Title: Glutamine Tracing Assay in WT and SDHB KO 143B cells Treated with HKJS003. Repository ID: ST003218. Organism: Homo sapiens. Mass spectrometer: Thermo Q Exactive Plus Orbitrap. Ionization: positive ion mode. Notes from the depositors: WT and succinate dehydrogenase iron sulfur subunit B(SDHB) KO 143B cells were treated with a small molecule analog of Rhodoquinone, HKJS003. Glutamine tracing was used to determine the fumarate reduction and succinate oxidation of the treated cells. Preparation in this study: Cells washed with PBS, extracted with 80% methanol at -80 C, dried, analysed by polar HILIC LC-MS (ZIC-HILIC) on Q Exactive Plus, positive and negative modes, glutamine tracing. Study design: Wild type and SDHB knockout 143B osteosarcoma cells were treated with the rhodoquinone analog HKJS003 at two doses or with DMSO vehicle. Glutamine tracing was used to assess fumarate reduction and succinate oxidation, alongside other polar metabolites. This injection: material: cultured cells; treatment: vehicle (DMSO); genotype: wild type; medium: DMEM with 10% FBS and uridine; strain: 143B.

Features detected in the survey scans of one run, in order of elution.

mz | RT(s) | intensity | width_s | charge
177.063 | 345 | 7.6e4 | 30 | -
140.037 | 345 | 7.4e4 | 17 | -
531.408 | 345 | 6.8e4 | 21 | -
393.206 | 345 | 6.3e4 | 70 | -
280.162 | 345 | 5.5e4 | 14 | -
334.093 | 345 | 4.6e4 | 16 | -
86.100 | 346 | 2.6e5 | 14 | -
85.029 | 346 | 2.5e5 | 14 | -
141.114 | 346 | 2.0e5 | 76 | -
143.118 | 346 | 1.3e5 | 16 | -
118.077 | 346 | 1.2e5 | 14 | -
142.069 | 346 | 9.4e4 | 13 | -
131.082 | 346 | 9.3e4 | 50 | -
200.165 | 346 | 8.9e4 | 60 | -
127.123 | 346 | 8.8e4 | 26 | -
746.606 | 346 | 8.2e4 | 9 | -
170.093 | 346 | 7.8e4 | 19 | -
155.093 | 346 | 7.3e4 | 20 | -
108.057 | 346 | 7.0e4 | 67 | -
167.118 | 346 | 6.6e4 | 67 | -
86.103 | 346 | 6.3e4 | 9 | -
182.129 | 346 | 6.0e4 | 16 | -
192.102 | 346 | 5.6e4 | 7 | -
134.071 | 346 | 5.5e4 | 57 | -
180.113 | 346 | 5.1e4 | 16 | -
158.986 | 348 | 3.7e5 | 7 | -
87.027 | 348 | 3.2e5 | 14 | -
132.077 | 348 | 2.9e5 | 6 | -
139.988 | 348 | 2.4e5 | 9 | -
126.067 | 348 | 2.2e5 | 112 | -
97.992 | 348 | 1.5e5 | 7 | -
258.109 | 348 | 1.5e5 | 9 | -
198.017 | 348 | 1.3e5 | 16 | -
130.154 | 348 | 1.2e5 | 40 | -
186.124 | 348 | 9.4e4 | 70 | -
137.071 | 348 | 8.3e4 | 80 | -
193.134 | 348 | 7.1e4 | 145 | -
144.077 | 348 | 6.7e4 | 32 | -
124.059 | 348 | 6.4e4 | 20 | -
110.097 | 348 | 6.3e4 | 33 | -
